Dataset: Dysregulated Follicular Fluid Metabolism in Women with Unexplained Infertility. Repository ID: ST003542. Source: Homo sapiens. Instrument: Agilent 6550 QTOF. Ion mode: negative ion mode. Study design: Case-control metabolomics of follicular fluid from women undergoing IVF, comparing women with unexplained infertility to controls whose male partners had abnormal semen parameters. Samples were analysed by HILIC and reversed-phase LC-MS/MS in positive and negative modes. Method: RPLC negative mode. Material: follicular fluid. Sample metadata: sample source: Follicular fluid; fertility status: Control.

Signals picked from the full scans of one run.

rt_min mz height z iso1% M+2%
11.15 850.5447 7.9e3 1 55 -
11.15 776.5375 7.4e3 1 48 -
11.15 658.5604 4.9e3 - - -
11.15 657.5048 4.1e3 - - -
11.15 833.6322 3.8e3 - - -
11.15 862.6426 3.5e3 1 58 57
11.15 679.4904 3.0e3 - - -
11.22 885.5427 3.2e5 1 49 19
11.22 861.5414 6.9e4 1 44 25
11.22 684.5926 2.7e4 1 45 39
11.22 828.5613 2.6e4 1 44 -
11.22 765.5522 1.3e4 - - -
11.22 800.5269 9.1e3 1 48 -
11.22 778.5474 7.4e3 - - -
11.22 852.5566 7.2e3 1 51 -
11.22 909.5390 4.2e3 1 54 92
11.38 854.5792 1.9e4 1 52 -
11.38 913.5665 3.2e3 1 48 -
11.46 820.5537 1.4e5 1 44 42
11.46 844.5536 1.1e5 1 48 58
11.46 830.5751 3.0e4 1 46 24
11.46 868.5517 1.2e4 1 58 91
11.52 836.7020 1.1e4 - - -
11.52 856.5901 9.0e3 1 43 34
11.52 838.7174 5.6e3 - - -
11.52 810.6936 3.3e3 - - -
11.59 872.5734 6.7e3 1 48 34
11.63 845.6202 1.8e4 - - -
11.67 944.8059 9.1e3 1 68 -
11.67 918.7908 5.9e3 1 54 93
11.67 942.7915 4.7e3 1 69 -
11.72 946.8180 1.2e4 1 55 -
11.72 932.8085 3.2e3 - - -
11.72 949.8271 3.2e3 - - -
11.77 819.6029 1.2e4 - - -
11.85 216.9864 2.8e3 - - -
11.87 888.9313 2.9e3 - - -
12.01 988.7622 3.1e3 1 56 -
12.03 822.5954 1.1e4 - - -
12.04 833.6172 5.3e3 - - -
12.04 988.9237 2.9e3 - - -
12.06 248.9912 3.3e3 - - -
12.10 298.9985 3.9e3 - - -
12.10 408.9909 3.0e3 - - -
12.20 834.6172 2.9e3 - - -
12.24 823.6159 1.1e4 - - -
12.26 821.6178 2.8e4 - - -
12.29 847.6353 5.3e4 - - -
12.29 797.6390 5.0e3 1 52 -
12.34 771.6247 3.2e3 1 52 -
12.38 412.9937 2.9e3 - - -
12.39 848.6370 2.5e4 - - -
12.45 824.6160 4.5e3 - - -
12.48 835.6351 1.5e4 1 50 -
12.48 822.6148 1.3e4 - - -
12.48 846.5613 3.1e3 - - -
12.61 547.0011 3.8e3 - - -
12.61 364.9921 3.6e3 - - -
12.64 905.5924 5.7e3 1 51 -
12.64 675.0060 3.1e3 - - -
12.64 649.0051 3.0e3 - - -
12.68 849.6483 5.7e4 1 43 30
12.68 908.6060 4.3e3 - - -
12.68 474.9955 4.2e3 - - -
12.68 518.9998 3.7e3 - - -
12.68 534.9992 3.4e3 - - -
12.68 641.0038 3.1e3 - - -
12.68 687.0068 3.1e3 - - -
12.68 723.0077 2.9e3 - - -
12.68 737.0078 2.9e3 - - -
12.75 472.9951 4.7e3 - - -
12.75 392.9915 4.6e3 - - -
12.75 436.9964 4.5e3 - - -
12.75 346.9927 4.2e3 - - -
12.75 434.9944 4.2e3 - - -
12.75 402.9926 4.1e3 - - -
12.75 370.9937 3.9e3 - - -
12.75 458.9957 3.9e3 - - -
12.75 364.9924 3.9e3 - - -
12.75 526.9997 3.5e3 - - -
12.75 563.0007 3.5e3 - - -
12.75 613.0030 3.5e3 - - -
12.75 629.0046 3.5e3 - - -
12.75 645.0019 3.2e3 - - -
12.75 288.9950 2.9e3 - - -
12.76 298.9920 5.4e3 - - -
12.76 504.9961 4.3e3 - - -
12.76 452.9949 4.0e3 - - -
12.76 464.9974 3.8e3 - - -
12.76 663.0049 3.3e3 - - -
12.76 611.0039 3.2e3 - - -
12.76 631.0010 3.0e3 - - -
12.76 685.0073 2.9e3 - - -
12.78 637.0037 3.8e3 - - -
12.78 569.0019 3.7e3 - - -
12.78 589.0016 3.7e3 - - -
12.78 537.0001 3.6e3 - - -
12.78 599.0015 3.4e3 - - -
12.78 591.0019 3.3e3 - - -
12.78 621.0033 3.3e3 - - -
12.82 907.6030 8.6e3 - - -
12.82 473.2762 5.4e3 1 30 -
12.82 572.4937 5.0e3 2 70 -
12.82 378.9911 4.6e3 - - -
12.82 799.6582 3.6e3 - - -
12.82 585.0015 3.5e3 - - -
12.86 286.9903 5.1e3 - - -
12.86 573.4887 4.9e3 - - -
12.86 450.9968 4.6e3 - - -
12.86 328.9893 4.5e3 - - -
12.86 386.9939 4.4e3 - - -
12.86 396.9932 4.3e3 - - -
12.86 244.9869 4.0e3 - - -
12.86 466.9954 4.0e3 - - -
12.86 530.9942 3.7e3 - - -
12.86 583.0032 3.7e3 - - -
12.86 601.0043 3.7e3 - - -
12.86 524.9977 3.6e3 - - -
12.86 571.0020 3.5e3 - - -
12.86 162.9972 3.5e3 - - -
12.86 597.0027 3.5e3 - - -
12.86 516.9979 3.4e3 - - -
12.86 496.9989 3.4e3 - - -
12.86 627.0046 3.2e3 - - -
12.86 651.0064 3.2e3 - - -
12.86 693.0065 3.1e3 - - -
12.86 224.9924 3.0e3 - - -
12.92 410.9924 4.1e3 - - -
12.92 484.9966 3.9e3 - - -
12.92 587.0019 3.9e3 - - -
12.92 548.9994 3.8e3 - - -
12.92 579.0022 3.7e3 - - -
12.92 258.9906 3.4e3 - - -
12.92 719.0070 3.2e3 - - -
12.92 655.0038 3.2e3 - - -
12.92 699.0060 3.0e3 - - -
12.94 302.9873 4.8e3 - - -
12.94 384.9930 4.3e3 - - -
12.94 482.9989 3.8e3 - - -
12.94 478.9976 3.6e3 - - -
12.94 607.0023 3.5e3 - - -
12.94 567.0001 3.3e3 - - -
12.94 625.0028 3.2e3 - - -
12.94 671.0026 2.9e3 - - -
12.95 571.4910 1.2e4 - - -
12.95 376.9925 4.6e3 - - -
12.95 360.9922 4.6e3 - - -
12.95 600.5246 4.3e3 - - -
12.95 506.9977 4.0e3 - - -
12.95 424.9946 3.9e3 - - -
12.95 470.9964 3.9e3 - - -
12.95 426.9944 3.6e3 - - -
12.95 669.0063 3.4e3 - - -
12.95 965.5589 2.9e3 - - -
12.95 713.0069 2.9e3 - - -
12.95 695.0031 2.9e3 - - -
12.97 442.9948 4.2e3 - - -
12.97 406.9936 4.1e3 - - -
12.97 420.9968 4.0e3 - - -
12.97 528.9989 3.7e3 - - -
12.97 196.9829 3.6e3 - - -
12.97 476.9979 3.6e3 - - -
12.97 542.9993 3.6e3 - - -
12.97 615.0030 3.4e3 - - -
12.97 540.9986 3.4e3 - - -
12.97 609.0031 3.3e3 - - -
12.97 603.0024 3.3e3 - - -
12.97 140.9931 3.2e3 - - -
12.97 639.0028 3.2e3 - - -
12.97 617.0028 3.2e3 - - -
12.97 657.0042 3.2e3 - - -
12.97 635.0042 3.1e3 - - -
12.99 909.6067 5.5e3 1 48 31
12.99 400.9964 5.1e3 - - -
12.99 486.9982 3.9e3 - - -
12.99 593.0021 3.4e3 - - -
12.99 661.0053 3.2e3 - - -
12.99 665.0071 3.1e3 - - -
12.99 659.0053 3.1e3 - - -
13.03 599.5220 1.1e4 - - -
13.03 318.9901 4.8e3 - - -
13.03 290.9892 4.7e3 - - -
13.03 412.9957 4.4e3 - - -
13.03 382.9958 4.3e3 - - -
13.03 462.9978 4.1e3 - - -
13.03 500.9990 4.0e3 - - -
13.03 555.0002 3.9e3 - - -
13.03 515.0006 3.6e3 - - -
13.03 705.0070 3.0e3 - - -
13.03 711.0080 2.9e3 - - -
13.08 418.9947 5.0e3 - - -
13.08 278.9879 4.9e3 - - -
13.08 350.9926 4.3e3 - - -
13.08 448.9941 4.3e3 - - -
13.08 522.9972 4.0e3 - - -
13.08 577.0027 3.5e3 - - -
13.08 575.0012 3.4e3 - - -
13.08 643.0046 3.4e3 - - -
13.13 330.9884 4.7e3 - - -
13.13 416.9942 4.6e3 - - -
13.13 408.9924 4.3e3 - - -
13.13 544.9996 3.8e3 - - -
13.13 565.0021 3.8e3 - - -
13.13 619.0036 3.5e3 - - -
13.15 336.9919 5.1e3 - - -
13.15 438.9958 4.4e3 - - -
13.15 414.9932 4.1e3 - - -
13.15 154.9903 3.6e3 - - -
13.15 707.0079 3.1e3 - - -
13.15 667.0086 3.0e3 - - -
13.15 673.0050 2.9e3 - - -
13.16 362.9952 4.4e3 - - -
13.16 344.9923 4.2e3 - - -
13.16 446.9962 3.7e3 - - -
13.16 460.9960 3.6e3 - - -
13.16 653.0050 3.0e3 - - -
13.18 292.9848 5.1e3 - - -
13.18 372.9937 5.1e3 - - -
13.18 404.9953 4.4e3 - - -
13.18 352.9896 4.4e3 - - -
13.18 533.0006 4.0e3 - - -
13.18 551.0001 3.8e3 - - -
13.18 561.0011 3.4e3 - - -
13.18 222.9949 3.1e3 - - -
13.18 679.0060 3.1e3 - - -
13.18 703.0076 3.0e3 - - -
13.22 380.9901 5.3e3 - - -
13.22 377.0793 3.9e3 - - -
13.22 444.9962 3.7e3 - - -
13.22 633.0059 3.1e3 - - -
13.22 647.0054 3.1e3 - - -
13.22 715.0093 3.0e3 - - -
13.27 440.9936 4.3e3 - - -
13.27 432.9967 4.2e3 - - -
13.27 468.9969 4.1e3 - - -
13.27 494.9983 3.8e3 - - -
13.27 520.9985 3.7e3 - - -
13.27 677.0064 2.9e3 - - -
13.30 356.9914 5.3e3 - - -
13.30 422.9956 4.8e3 - - -
13.30 490.9950 4.1e3 - - -
13.30 226.9925 3.8e3 - - -
13.30 214.9917 3.6e3 - - -
13.30 717.0079 2.9e3 - - -
13.34 264.9889 5.5e3 - - -
13.34 510.9978 3.6e3 - - -
13.34 310.9933 3.6e3 - - -
13.38 701.0073 3.2e3 - - -
13.38 256.9896 2.8e3 - - -
13.41 236.9888 4.3e3 - - -
13.46 498.9974 3.6e3 - - -
13.46 182.9865 3.3e3 - - -
13.48 246.9934 4.1e3 - - -
13.48 294.9883 3.8e3 - - -
13.48 502.9974 3.4e3 - - -
13.54 388.9947 4.1e3 - - -
13.57 398.9936 4.5e3 - - -
13.57 480.9926 3.9e3 - - -
13.57 260.9929 2.8e3 - - -
13.59 366.9909 4.2e3 - - -
13.64 559.0010 3.2e3 - - -
13.66 350.9940 4.5e3 - - -
13.66 244.9865 4.2e3 - - -
13.66 557.0005 3.6e3 - - -
13.68 228.9888 5.5e3 - - -
13.73 390.9919 4.8e3 - - -
13.73 300.9927 4.5e3 - - -
13.73 326.9917 4.3e3 - - -
13.73 508.9973 3.6e3 - - -
13.76 320.9895 3.5e3 - - -
13.77 689.0061 3.0e3 - - -
13.84 428.9937 4.1e3 - - -
13.85 232.9845 4.4e3 - - -
13.85 256.9862 3.2e3 - - -
13.95 240.9887 4.4e3 - - -
13.95 258.9908 3.9e3 - - -
13.95 320.9876 3.4e3 - - -
13.95 196.9832 3.4e3 - - -
13.96 480.9916 3.5e3 - - -
14.03 272.9931 4.1e3 - - -
14.06 492.9960 3.8e3 - - -
14.06 166.9912 3.1e3 - - -
14.11 430.9911 5.0e3 - - -
14.14 314.9893 4.4e3 - - -
14.14 512.9989 3.7e3 - - -
14.14 208.9823 2.9e3 - - -
14.20 322.9929 5.5e3 - - -
14.20 376.9924 4.4e3 - - -
14.20 284.9925 4.4e3 - - -
14.20 270.9850 3.8e3 - - -
14.20 310.9915 3.7e3 - - -
14.20 186.9949 3.4e3 - - -
14.22 456.9959 4.6e3 - - -
14.23 296.9928 4.1e3 - - -
14.23 551.0049 3.3e3 - - -
14.32 278.9857 4.0e3 - - -
14.32 142.9904 2.9e3 - - -
14.41 328.9918 3.9e3 - - -
14.45 480.9939 3.5e3 - - -
14.45 222.9965 3.0e3 - - -
14.51 260.9909 3.3e3 - - -
14.51 697.0076 3.1e3 - - -
14.53 268.9889 4.5e3 - - -
14.53 334.9911 4.4e3 - - -
14.53 681.0024 3.0e3 - - -
14.55 320.9894 3.6e3 - - -
14.55 498.9974 3.6e3 - - -
14.55 657.0041 3.0e3 - - -
14.59 530.9962 3.7e3 - - -
14.63 258.9903 3.5e3 - - -
14.67 683.0065 3.0e3 - - -
14.69 601.5201 4.4e3 - - -
14.69 236.9867 3.5e3 - - -
14.69 256.9895 3.1e3 - - -
14.71 551.0012 3.5e3 - - -
14.74 304.9866 6.0e3 - - -
14.74 340.9905 5.2e3 - - -
14.74 414.9944 3.9e3 - - -
14.74 553.0009 3.8e3 - - -
14.74 595.0007 3.4e3 - - -
14.79 384.9960 3.4e3 - - -
14.83 623.0019 3.5e3 - - -
14.83 208.9828 2.9e3 - - -
14.83 202.9916 2.9e3 - - -
15.09 198.9927 2.9e3 - - -
15.13 426.9975 3.5e3 - - -
15.26 372.9946 4.7e3 - - -
15.30 222.9953 2.9e3 - - -
15.54 208.9861 2.9e3 - - -
15.65 366.9880 3.4e3 - - -
15.70 232.9845 4.0e3 - - -
15.70 294.9914 3.5e3 - - -
15.78 609.0054 2.9e3 - - -
15.82 260.9917 3.2e3 - - -
15.86 256.9899 3.3e3 - - -
15.87 258.9924 3.6e3 - - -
15.89 360.9925 4.1e3 - - -
15.93 244.9872 4.1e3 - - -
15.93 152.8737 3.1e3 - - -
16.01 332.9911 4.4e3 - - -
16.01 178.9912 4.0e3 - - -
16.03 318.9910 4.5e3 - - -
16.06 488.9964 4.1e3 - - -
16.06 222.9951 3.0e3 - - -
16.06 575.0034 2.9e3 - - -
16.11 252.9893 3.9e3 - - -
16.11 645.0037 2.9e3 - - -
16.20 182.9868 2.9e3 - - -
16.25 342.9890 4.6e3 - - -
16.26 232.9840 4.5e3 - - -
16.26 262.7798 3.6e3 - - -
16.30 268.7966 3.5e3 - - -
16.30 591.0021 2.9e3 - - -
16.39 394.9921 4.3e3 - - -
16.40 268.9897 4.4e3 - - -
16.40 538.9992 3.5e3 - - -
16.44 454.9966 4.4e3 - - -
16.44 376.9942 3.8e3 - - -
16.44 605.0016 3.5e3 - - -
16.44 653.0052 3.0e3 - - -
16.49 265.1438 3.6e4 1 15 6
16.49 293.1744 1.7e4 1 18 -
16.49 421.2209 1.1e4 - - -
16.49 266.9864 8.2e3 - - -
16.49 242.9842 7.9e3 - - -
16.49 116.9935 7.8e3 - - -
16.49 180.9874 7.2e3 - - -
16.49 192.9871 7.2e3 - - -
16.49 204.9872 7.1e3 - - -
16.49 254.9851 7.1e3 - - -
16.49 230.9869 7.0e3 - - -
16.49 304.9855 6.6e3 - - -
16.49 218.9870 6.5e3 - - -
16.49 280.9869 6.4e3 - - -
16.49 216.9875 6.0e3 - - -
16.49 316.9871 5.8e3 - - -
16.49 358.9916 5.5e3 - - -
16.49 282.9849 5.4e3 - - -
16.49 368.9927 5.1e3 - - -
16.49 374.9915 5.0e3 - - -
16.49 354.9914 5.0e3 - - -
16.49 220.9830 5.0e3 - - -
16.49 324.9906 4.9e3 - - -
16.49 196.9832 4.8e3 - - -
16.49 248.9904 4.7e3 - - -
16.49 400.9967 4.6e3 - - -
16.49 278.9880 4.6e3 - - -
16.49 130.9905 4.6e3 - - -
16.49 348.9920 4.5e3 - - -
16.49 200.9952 4.5e3 - - -
16.49 376.9891 4.5e3 - - -
16.49 308.9921 4.4e3 - - -
16.49 306.9910 4.4e3 - - -
16.49 338.9941 4.4e3 - - -
16.49 342.9876 4.4e3 - - -
16.49 300.9927 4.4e3 - - -
16.49 438.9960 4.3e3 - - -
16.49 276.9902 4.3e3 - - -
16.49 430.9928 4.2e3 - - -
16.49 362.9945 4.2e3 - - -
